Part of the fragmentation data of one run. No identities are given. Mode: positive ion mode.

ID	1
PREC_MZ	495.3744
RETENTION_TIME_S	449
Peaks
ion 163.0788: 9.1
ion 181.0551: 8.2
ion 229.2132: 20.6
ion 230.2158: 18.0
ion 248.1866: 14.8
ion 248.2925: 8.5
ion 258.2056: 10.7
ion 266.2010: 9.3
ion 267.1643: 100.0
ion 268.1678: 20.3
ion 269.1707: 8.2
ion 271.2481: 9.3
ion 275.2136: 9.3
ion 285.1757: 39.1
ion 286.1755: 13.5
ion 303.1812: 27.6
ion 362.2957: 21.2
ion 363.7855: 8.4
ion 371.2967: 33.1
ion 371.8031: 23.5
ion 372.2961: 10.1
ion 373.3029: 9.6
ion 379.2715: 11.0
ion 380.3079: 18.5
ion 380.7963: 11.0
ion 381.3085: 18.2
ion 386.3116: 9.3
ion 415.2455: 8.2
ion 431.2379: 9.3
ion 434.2603: 8.9
ion 457.2943: 10.1
ion 464.3609: 8.7
ion 469.3277: 9.3
ion 479.3524: 9.3
ion 493.1938: 9.6
ion 495.3673: 28.6

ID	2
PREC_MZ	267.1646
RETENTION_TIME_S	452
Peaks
ion 76.0428: 7.1
ion 89.0485: 5.5
ion 93.0673: 6.0
ion 103.0782: 6.0
ion 107.0871: 5.7
ion 109.1010: 10.0
ion 123.1171: 5.0
ion 128.9509: 5.9
ion 128.9848: 4.4
ion 137.1315: 4.2
ion 139.1163: 5.7
ion 145.1223: 4.9
ion 149.1272: 5.5
ion 152.0654: 5.4
ion 166.0532: 6.3
ion 179.1827: 6.2
ion 187.1499: 6.5
ion 201.1663: 5.4
ion 211.2054: 10.3
ion 212.2113: 6.8
ion 214.9266: 7.3
ion 222.1169: 5.7
ion 224.8183: 4.4
ion 229.2159: 100.0
ion 233.1938: 4.5
ion 247.2238: 6.0
ion 251.1830: 4.5
ion 267.1614: 10.7

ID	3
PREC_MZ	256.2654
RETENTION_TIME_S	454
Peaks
ion 99.0231: 2.4
ion 112.8787: 1.9
ion 127.9653: 2.5
ion 151.1074: 2.6
ion 161.2111: 2.5
ion 163.1526: 3.2
ion 173.9651: 3.1
ion 185.0377: 2.3
ion 195.9168: 2.8
ion 196.9572: 2.8
ion 214.2154: 2.2
ion 218.8897: 2.4
ion 233.1666: 2.8
ion 237.1771: 1.9
ion 237.2384: 2.3
ion 239.1539: 3.6
ion 254.2554: 2.6
ion 256.2641: 100.0

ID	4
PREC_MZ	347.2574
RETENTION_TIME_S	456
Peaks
ion 112.9253: 2.7
ion 134.0956: 3.0
ion 147.1749: 2.7
ion 205.0867: 2.5
ion 205.1352: 3.2
ion 213.9913: 2.6
ion 216.8687: 2.7
ion 219.1726: 2.3
ion 229.1062: 2.9
ion 237.2171: 3.0
ion 238.2513: 2.7
ion 243.2229: 3.0
ion 255.0496: 3.1
ion 258.1740: 2.9
ion 262.1836: 2.6
ion 266.0131: 3.0
ion 267.2272: 4.1
ion 274.2133: 2.7
ion 280.9911: 2.5
ion 281.9127: 2.7
ion 285.1635: 2.4
ion 303.1782: 3.2
ion 311.0641: 2.9
ion 328.2928: 2.4
ion 331.2524: 3.5
ion 342.2384: 2.9
ion 345.1590: 2.9
ion 345.2401: 3.7
ion 347.2561: 100.0

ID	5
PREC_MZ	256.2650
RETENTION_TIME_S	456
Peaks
ion 115.9614: 2.7
ion 143.9931: 3.1
ion 201.7599: 2.7
ion 209.1943: 3.7
ion 219.2050: 3.0
ion 239.2415: 2.9
ion 256.2643: 100.0

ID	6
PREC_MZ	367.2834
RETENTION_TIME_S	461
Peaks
ion 137.0056: 6.1
ion 137.0569: 5.4
ion 153.1273: 6.8
ion 167.0676: 6.0
ion 172.1154: 10.0
ion 173.0106: 4.1
ion 187.0626: 4.0
ion 193.0881: 4.8
ion 219.0159: 4.0
ion 223.1381: 5.4
ion 229.9137: 4.5
ion 232.8867: 4.2
ion 233.1862: 10.0
ion 234.1946: 5.5
ion 237.1859: 5.2
ion 245.1755: 4.6
ion 268.1657: 4.2
ion 278.2481: 4.0
ion 285.1359: 4.2
ion 297.2427: 5.0
ion 302.8033: 4.8
ion 307.6852: 5.2
ion 315.2651: 4.5
ion 324.3309: 8.3
ion 327.2310: 4.2
ion 328.1616: 3.4
ion 329.2302: 4.0
ion 365.1036: 4.6
ion 365.1440: 4.3
ion 365.1631: 5.5
ion 365.1906: 8.2
ion 365.2329: 6.8
ion 365.2636: 8.5
ion 365.3508: 5.2
ion 367.2823: 100.0

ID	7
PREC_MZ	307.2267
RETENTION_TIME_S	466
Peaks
ion 149.0253: 7.0
ion 182.1926: 6.5
ion 217.9338: 7.6
ion 243.2197: 7.5
ion 246.1523: 6.6
ion 247.2120: 7.1
ion 261.2176: 20.0
ion 273.8869: 6.5
ion 305.1586: 47.5
ion 305.2058: 8.1
ion 307.2243: 100.0

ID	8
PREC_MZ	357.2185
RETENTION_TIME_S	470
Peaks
ion 123.1141: 2.7
ion 158.0176: 2.8
ion 173.0525: 2.8
ion 179.0734: 2.6
ion 183.0341: 3.2
ion 187.0538: 3.7
ion 195.1790: 3.3
ion 209.1017: 2.7
ion 219.0278: 3.0
ion 236.1266: 3.0
ion 242.1187: 3.0
ion 243.1132: 3.0
ion 275.1957: 3.0
ion 276.0945: 3.7
ion 294.1849: 3.4
ion 295.2526: 2.9
ion 295.8856: 3.0
ion 299.1537: 3.0
ion 299.2050: 4.5
ion 300.1976: 3.1
ion 303.1948: 3.7
ion 306.2069: 2.8
ion 314.2377: 3.2
ion 316.8716: 3.2
ion 317.2083: 3.2
ion 321.2406: 30.0
ion 321.2850: 3.0
ion 322.2427: 3.7
ion 323.2450: 4.6
ion 324.9936: 2.8
ion 331.9515: 4.5
ion 339.2691: 3.0
ion 343.1269: 3.2
ion 353.9001: 2.8
ion 355.2818: 8.6
ion 357.2176: 100.0

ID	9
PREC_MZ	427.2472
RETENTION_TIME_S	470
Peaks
ion 109.1003: 7.0
ion 123.0047: 5.1
ion 133.1016: 7.8
ion 137.1268: 4.9
ion 150.0375: 5.6
ion 177.0947: 5.8
ion 177.1715: 6.5
ion 189.0155: 12.7
ion 198.9704: 5.9
ion 201.1602: 6.2
ion 207.0461: 6.9
ion 224.1710: 4.9
ion 229.1238: 5.8
ion 261.0467: 6.9
ion 293.2247: 7.2
ion 297.1984: 6.1
ion 300.2045: 5.4
ion 301.1414: 5.8
ion 311.2390: 4.9
ion 315.1146: 5.8
ion 315.1663: 5.6
ion 315.1945: 7.0
ion 316.1528: 7.9
ion 317.9850: 6.1
ion 355.2868: 7.9
ion 357.2163: 15.5
ion 358.2196: 16.1
ion 359.2141: 10.2
ion 361.2237: 8.0
ion 365.3281: 5.2
ion 399.3322: 6.2
ion 420.8119: 5.1
ion 424.7692: 5.6
ion 427.2460: 100.0

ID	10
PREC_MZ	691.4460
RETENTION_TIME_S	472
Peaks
ion 321.2394: 15.1
ion 322.2455: 3.2
ion 357.2168: 100.0
ion 358.2202: 17.0
ion 359.2144: 26.7
ion 360.2174: 4.9

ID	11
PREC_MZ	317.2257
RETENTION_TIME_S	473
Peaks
ion 58.9295: 5.3
ion 95.0847: 14.4
ion 107.0854: 7.9
ion 109.1006: 13.7
ion 111.0810: 7.5
ion 111.1178: 4.8
ion 119.0887: 5.2
ion 121.1020: 9.9
ion 123.0831: 5.2
ion 123.1168: 6.6
ion 125.1328: 11.7
ion 135.1166: 6.9
ion 137.1303: 11.3
ion 139.1112: 10.0
ion 146.9549: 5.3
ion 147.1165: 7.7
ion 151.1484: 8.5
ion 157.1220: 5.5
ion 161.1333: 5.1
ion 165.1642: 6.2
ion 175.1466: 5.6
ion 179.1441: 8.1
ion 179.1767: 8.4
ion 183.1376: 7.5
ion 193.1549: 7.7
ion 207.2113: 20.9
ion 208.2117: 6.2
ion 217.1956: 45.2
ion 218.2003: 6.1
ion 235.2059: 100.0
ion 236.2076: 11.7
ion 271.1770: 6.7
ion 281.2463: 28.5
ion 282.2515: 12.0
ion 315.1799: 4.9
ion 315.2244: 12.4

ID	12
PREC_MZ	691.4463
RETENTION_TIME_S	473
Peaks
ion 321.2385: 15.3
ion 322.2394: 6.1
ion 357.2168: 100.0
ion 358.2212: 18.6
ion 359.2135: 32.9
ion 360.2182: 4.8

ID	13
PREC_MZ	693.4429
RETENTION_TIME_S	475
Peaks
ion 137.0942: 7.1
ion 149.0591: 8.3
ion 177.1133: 9.0
ion 220.1308: 7.8
ion 223.1293: 6.4
ion 287.1912: 6.6
ion 299.1572: 8.0
ion 321.2387: 39.1
ion 322.2441: 6.8
ion 322.2868: 6.9
ion 326.2362: 6.8
ion 333.1711: 6.3
ion 339.2508: 6.8
ion 355.2006: 6.9
ion 356.1953: 6.4
ion 357.2152: 100.0
ion 358.2209: 19.6
ion 359.2112: 42.8
ion 360.2154: 11.3
ion 363.2443: 7.4
ion 366.0818: 7.1
ion 371.2368: 7.1
ion 412.2900: 6.1
ion 423.1669: 6.1
ion 426.1322: 7.3
ion 450.0833: 6.9
ion 455.2960: 6.6
ion 487.1455: 7.6
ion 549.4556: 8.5
ion 561.3079: 6.1
ion 577.1196: 5.9
ion 613.3635: 7.3
ion 616.4184: 8.5
ion 617.3774: 6.3
ion 648.3727: 6.1
ion 690.4952: 9.0

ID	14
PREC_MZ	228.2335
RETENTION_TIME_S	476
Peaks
ion 124.1241: 9.1
ion 128.9485: 11.2
ion 129.9562: 7.2
ion 139.9966: 6.1
ion 144.9999: 6.9
ion 145.9276: 4.9
ion 163.9388: 18.4
ion 186.9533: 5.7
ion 191.8593: 5.5
ion 198.0841: 5.2
ion 200.1399: 5.2
ion 228.2319: 100.0

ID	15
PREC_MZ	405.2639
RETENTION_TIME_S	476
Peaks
ion 140.9567: 7.9
ion 141.9793: 5.9
ion 149.0347: 4.9
ion 151.1462: 6.6
ion 162.1066: 7.0
ion 212.0677: 5.7
ion 212.2068: 5.3
ion 250.1492: 5.7
ion 254.0772: 4.8
ion 281.1798: 19.9
ion 283.1229: 5.3
ion 293.1734: 5.3
ion 295.1908: 5.1
ion 299.1949: 4.9
ion 303.1526: 4.9
ion 307.1931: 5.6
ion 317.1935: 6.8
ion 329.2481: 5.6
ion 342.2264: 4.9
ion 349.2613: 6.6
ion 351.1795: 4.8
ion 358.1133: 5.7
ion 359.1913: 6.3
ion 360.1965: 6.6
ion 369.2299: 6.0
ion 370.2363: 5.1
ion 403.1193: 4.8
ion 403.1912: 7.2
ion 403.2791: 5.2
ion 403.3510: 5.5
ion 405.2607: 100.0

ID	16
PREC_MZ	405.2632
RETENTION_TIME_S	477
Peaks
ion 101.1374: 1.7
ion 107.0087: 1.4
ion 123.0399: 1.6
ion 140.0720: 1.8
ion 165.0824: 1.5
ion 231.0467: 1.9
ion 241.1810: 2.1
ion 251.0628: 1.7
ion 261.1394: 1.9
ion 262.2086: 2.5
ion 262.7052: 2.2
ion 263.1649: 1.6
ion 271.2085: 1.8
ion 271.9760: 1.6
ion 281.1791: 10.0
ion 282.1846: 3.5
ion 283.1765: 1.4
ion 294.1453: 1.5
ion 299.1887: 2.7
ion 307.1824: 2.2
ion 307.2168: 1.4
ion 308.0657: 1.5
ion 308.7648: 1.9
ion 309.7833: 1.5
ion 317.2116: 4.4
ion 319.7974: 1.5
ion 322.1007: 1.5
ion 322.2115: 1.9
ion 325.2086: 1.4
ion 348.1574: 2.1
ion 360.1953: 1.9
ion 361.3520: 1.5
ion 369.3139: 1.7
ion 393.3134: 1.6
ion 403.2939: 1.9
ion 405.2602: 100.0

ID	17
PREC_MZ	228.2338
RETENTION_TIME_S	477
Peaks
ion 83.1035: 5.2
ion 93.0572: 9.2
ion 97.0935: 6.4
ion 126.1434: 6.9
ion 129.9516: 5.6
ion 133.9731: 4.9
ion 139.1454: 5.9
ion 145.9336: 5.2
ion 149.1173: 5.5
ion 151.1486: 6.0
ion 167.1447: 5.9
ion 173.1021: 9.5
ion 177.9617: 4.9
ion 185.1050: 6.6
ion 186.9557: 10.1
ion 187.1142: 5.3
ion 203.1383: 6.2
ion 225.2270: 6.0
ion 228.2328: 100.0

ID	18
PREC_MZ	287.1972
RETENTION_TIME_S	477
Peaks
ion 79.9071: 10.8
ion 148.9350: 9.3
ion 159.1127: 11.3
ion 166.1684: 13.7
ion 173.0943: 9.5
ion 213.0717: 10.6
ion 226.2466: 10.3
ion 227.1816: 9.8
ion 243.2502: 11.1
ion 244.2334: 32.0
ion 245.2379: 10.1
ion 245.8927: 9.5
ion 246.1362: 14.4
ion 251.1637: 9.5
ion 262.2602: 9.0
ion 267.2701: 9.3
ion 268.3129: 13.7
ion 281.1800: 8.8
ion 285.1425: 13.7
ion 285.2903: 7.2
ion 287.1950: 100.0

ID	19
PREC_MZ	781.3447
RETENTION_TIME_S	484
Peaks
ion 95.0879: 4.6
ion 175.0664: 3.7
ion 225.2240: 3.3
ion 235.1977: 3.4
ion 262.8666: 4.4
ion 278.1452: 3.7
ion 282.1760: 4.0
ion 287.1963: 3.3
ion 295.1874: 3.7
ion 305.0446: 3.6
ion 311.2810: 3.3
ion 320.1855: 3.8
ion 321.2388: 25.4
ion 322.0437: 3.6
ion 322.2462: 7.5
ion 327.1497: 4.1
ion 349.0829: 3.9
ion 361.0874: 4.3
ion 375.1814: 4.2
ion 399.2923: 3.5
ion 399.4673: 3.4
ion 401.1664: 82.4
ion 401.2633: 4.0
ion 401.4547: 3.4
ion 402.1755: 13.0
ion 403.1634: 100.0
ion 404.1678: 19.5
ion 405.1742: 5.0
ion 406.1660: 3.9
ion 418.1336: 4.0
ion 419.8243: 3.4
ion 442.1967: 4.0
ion 521.2612: 3.6
ion 746.5598: 4.1
ion 778.5389: 4.0
ion 779.6070: 3.7

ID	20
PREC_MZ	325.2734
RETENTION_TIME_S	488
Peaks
ion 99.0427: 12.6
ion 120.9845: 5.7
ion 133.0900: 6.4
ion 141.9770: 6.6
ion 193.1599: 6.0
ion 195.1233: 5.7
ion 207.2121: 5.4
ion 217.1965: 5.6
ion 218.1978: 5.6
ion 225.1045: 6.7
ion 235.2051: 8.6
ion 236.2182: 6.6
ion 256.1466: 6.7
ion 267.2278: 7.8
ion 277.2173: 5.6
ion 285.2756: 5.7
ion 286.3118: 12.6
ion 287.2006: 5.9
ion 299.2017: 6.6
ion 300.1906: 5.3
ion 309.1531: 6.6
ion 323.1804: 11.9
ion 325.2720: 100.0

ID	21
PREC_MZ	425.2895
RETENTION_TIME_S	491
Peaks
ion 126.1638: 7.0
ion 142.9441: 6.6
ion 179.1376: 6.1
ion 203.1757: 4.8
ion 220.9380: 4.8
ion 229.1513: 5.7
ion 285.1868: 5.1
ion 287.1931: 6.1
ion 288.9095: 5.5
ion 301.1437: 5.6
ion 327.3016: 5.2
ion 332.1080: 4.9
ion 345.1715: 6.4
ion 372.0435: 6.0
ion 381.2706: 11.3
ion 382.2778: 6.8
ion 385.1746: 6.3
ion 404.4158: 5.3
ion 423.2114: 10.8
ion 425.2898: 100.0

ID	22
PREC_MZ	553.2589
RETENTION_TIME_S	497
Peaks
ion 77.0213: 4.7
ion 111.0297: 4.5
ion 131.0773: 8.4
ion 225.0720: 4.5
ion 226.9466: 4.7
ion 256.8801: 5.1
ion 271.1302: 4.7
ion 303.0703: 7.8
ion 304.1661: 4.6
ion 323.7857: 4.2
ion 355.2420: 5.7
ion 366.2724: 6.1
ion 390.2177: 4.6
ion 391.2327: 5.2
ion 395.4325: 4.2
ion 404.0913: 4.3
ion 416.8653: 5.2
ion 419.1875: 9.6
ion 420.1837: 5.4
ion 425.3480: 4.3
ion 444.8420: 4.9
ion 462.2961: 4.3
ion 482.1465: 5.7
ion 493.3150: 7.2
ion 494.9343: 4.9
ion 512.2900: 4.5
ion 533.2763: 4.3
ion 550.6508: 5.9
ion 551.2274: 4.8
ion 551.2681: 6.7
ion 551.3528: 28.8
ion 553.2556: 100.0

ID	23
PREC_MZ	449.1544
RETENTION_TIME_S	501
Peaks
ion 115.9549: 5.2
ion 123.1131: 5.7
ion 226.9452: 7.1
ion 252.9435: 5.4
ion 264.9298: 6.1
ion 271.9798: 5.3
ion 274.0911: 5.2
ion 276.1511: 5.0
ion 277.1806: 5.7
ion 283.1938: 5.0
ion 317.2158: 5.8
ion 318.2375: 5.7
ion 321.2422: 32.3
ion 322.2495: 19.3
ion 326.1826: 5.4
ion 331.9701: 4.9
ion 335.2235: 5.2
ion 337.1430: 5.0
ion 340.1533: 5.3
ion 355.8765: 5.4
ion 359.2787: 5.6
ion 372.1735: 5.4
ion 385.0885: 7.7
ion 385.2760: 5.4
ion 388.2350: 6.2
ion 399.0822: 5.0
ion 409.2047: 5.4
ion 413.2811: 6.9
ion 427.4031: 5.7
ion 435.3230: 5.0
ion 443.9612: 5.6
ion 446.3674: 5.3
ion 447.1120: 5.8
ion 447.2675: 8.0
ion 447.2831: 6.9
ion 449.1544: 100.0

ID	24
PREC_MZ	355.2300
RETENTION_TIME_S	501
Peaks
ion 135.1138: 6.0
ion 141.1011: 5.0
ion 151.0658: 5.8
ion 187.0547: 5.4
ion 216.9154: 5.2
ion 220.9349: 5.5
ion 271.1500: 7.7
ion 289.2918: 5.2
ion 297.0923: 5.8
ion 311.2288: 6.0
ion 313.2933: 14.2
ion 331.3068: 5.0
ion 335.2911: 4.4
ion 353.2681: 8.1
ion 355.2293: 100.0

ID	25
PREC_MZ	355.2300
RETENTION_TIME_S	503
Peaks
ion 123.1188: 4.5
ion 124.0157: 3.3
ion 142.9441: 4.2
ion 165.1595: 5.0
ion 175.1484: 3.3
ion 177.1188: 3.7
ion 189.0526: 5.1
ion 190.9290: 4.4
ion 227.0472: 3.9
ion 228.0559: 4.6
ion 228.9254: 4.0
ion 233.1940: 4.2
ion 271.9438: 5.1
ion 277.1774: 3.8
ion 279.2322: 4.6
ion 289.9218: 5.3
ion 299.8913: 3.9
ion 307.2182: 4.4
ion 307.3019: 3.7
ion 308.8599: 3.3
ion 313.2975: 3.3
ion 315.1650: 5.2
ion 321.1591: 4.6
ion 325.2035: 3.5
ion 335.2927: 10.9
ion 337.2929: 4.4
ion 352.1394: 4.2
ion 353.1822: 5.4
ion 353.2121: 3.6
ion 353.2666: 13.4
ion 355.2287: 100.0

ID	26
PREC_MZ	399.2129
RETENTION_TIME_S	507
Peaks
ion 97.0622: 5.7
ion 105.0700: 8.1
ion 137.0650: 7.3
ion 147.1137: 5.4
ion 183.1123: 6.7
ion 191.1784: 6.0
ion 221.2070: 7.3
ion 263.9359: 5.2
ion 271.2514: 5.4
ion 277.1776: 19.8
ion 303.8884: 5.4
ion 311.2928: 4.3
ion 312.2476: 7.6
ion 315.1664: 6.3
ion 315.9300: 7.5
ion 316.1742: 6.0
ion 321.2429: 13.7
ion 323.2201: 5.5
ion 325.1982: 6.4
ion 329.1527: 5.5
ion 343.1256: 6.6
ion 356.8530: 5.5
ion 369.0466: 6.0
ion 381.3440: 6.4
ion 395.9312: 6.7
ion 397.1810: 5.7
ion 397.2892: 4.5
ion 397.3621: 7.2
ion 399.2101: 100.0

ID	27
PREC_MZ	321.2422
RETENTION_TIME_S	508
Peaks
ion 155.0843: 7.8
ion 157.1001: 9.1
ion 180.9883: 7.0
ion 196.1062: 7.0
ion 253.9063: 6.1
ion 287.1698: 5.5
ion 291.8838: 7.7
ion 305.1807: 8.9
ion 317.1484: 5.6
ion 319.1023: 5.2
ion 319.1627: 5.8
ion 319.2441: 8.6
ion 321.2410: 100.0

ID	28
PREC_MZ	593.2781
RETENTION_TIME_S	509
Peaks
ion 161.1328: 8.9
ion 178.0125: 11.8
ion 202.0792: 8.5
ion 226.9571: 7.9
ion 256.1694: 8.3
ion 265.9706: 10.1
ion 269.8570: 8.1
ion 276.1642: 7.9
ion 297.1711: 8.1
ion 313.2017: 8.9
ion 318.2197: 9.5
ion 331.1836: 7.9
ion 388.8470: 9.3
ion 391.9142: 7.9
ion 427.2344: 8.3
ion 444.2170: 8.7
ion 447.2368: 7.9
ion 448.2236: 7.5
ion 456.8393: 12.2
ion 461.2416: 10.5
ion 464.2154: 8.3
ion 473.2252: 10.5
ion 474.2566: 8.7
ion 477.2646: 8.1
ion 480.9152: 9.7
ion 488.2404: 16.2
ion 493.2561: 8.9
ion 503.2088: 9.1
ion 505.2352: 8.1
ion 516.7415: 7.9
ion 527.1174: 7.9
ion 533.2583: 26.8
ion 534.2523: 22.7
ion 565.2242: 7.5
ion 591.2753: 8.3
ion 593.2725: 100.0

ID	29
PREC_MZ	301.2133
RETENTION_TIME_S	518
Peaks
ion 103.0824: 2.4
ion 107.9394: 3.0
ion 109.0984: 4.2
ion 110.1114: 1.7
ion 111.1200: 2.1
ion 117.0893: 1.9
ion 137.1364: 2.2
ion 138.1422: 3.2
ion 139.1505: 2.3
ion 146.1240: 3.0
ion 152.1465: 2.4
ion 165.1646: 2.3
ion 166.1670: 1.7
ion 173.1549: 1.9
ion 184.8916: 1.9
ion 196.1760: 2.4
ion 202.1387: 2.3
ion 209.2344: 1.9
ion 220.2138: 2.1
ion 221.2383: 2.1
ion 239.2374: 6.1
ion 240.2406: 17.1
ion 240.7769: 2.1
ion 241.2395: 1.7
ion 257.2465: 20.9
ion 258.2534: 48.6
ion 258.9803: 2.4
ion 259.2553: 6.4
ion 276.2639: 5.7
ion 277.2668: 2.6
ion 283.1872: 2.1
ion 285.1566: 2.1
ion 299.3090: 1.9
ion 299.3539: 2.1
ion 301.2133: 100.0

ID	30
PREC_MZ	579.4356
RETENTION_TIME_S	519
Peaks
ion 111.0487: 3.5
ion 234.0306: 4.6
ion 245.2289: 4.1
ion 247.1244: 4.6
ion 293.2081: 4.1
ion 295.1976: 3.9
ion 296.2045: 3.6
ion 297.1095: 4.3
ion 297.2330: 6.1
ion 300.0706: 4.2
ion 301.1738: 4.0
ion 301.2117: 100.0
ion 302.2159: 28.1
ion 302.2484: 4.3
ion 319.2335: 4.1
ion 334.0849: 4.2
ion 335.2419: 4.6
ion 349.2249: 3.6
ion 440.7299: 4.4
ion 457.9888: 3.7
ion 507.3114: 3.8
ion 510.3778: 5.1
ion 512.4031: 4.8
ion 515.3221: 4.6
ion 517.3934: 4.1
ion 521.3214: 5.7
ion 523.4092: 3.9
ion 542.3556: 3.7
ion 563.2861: 4.3
ion 565.4469: 5.8
ion 572.4729: 5.0
ion 575.5294: 3.9
ion 576.3569: 4.3
ion 577.3599: 5.7
ion 577.4016: 6.6
ion 579.4335: 85.4

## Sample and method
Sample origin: Cyanobacteria
Instrument: maXis
Study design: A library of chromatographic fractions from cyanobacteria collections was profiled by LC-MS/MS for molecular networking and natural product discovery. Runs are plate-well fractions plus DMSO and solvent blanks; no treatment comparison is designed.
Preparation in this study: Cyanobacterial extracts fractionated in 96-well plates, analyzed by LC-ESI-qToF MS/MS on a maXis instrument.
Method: LC-ESI-qToF MS/MS, maXis
Title: Cyanobacteria
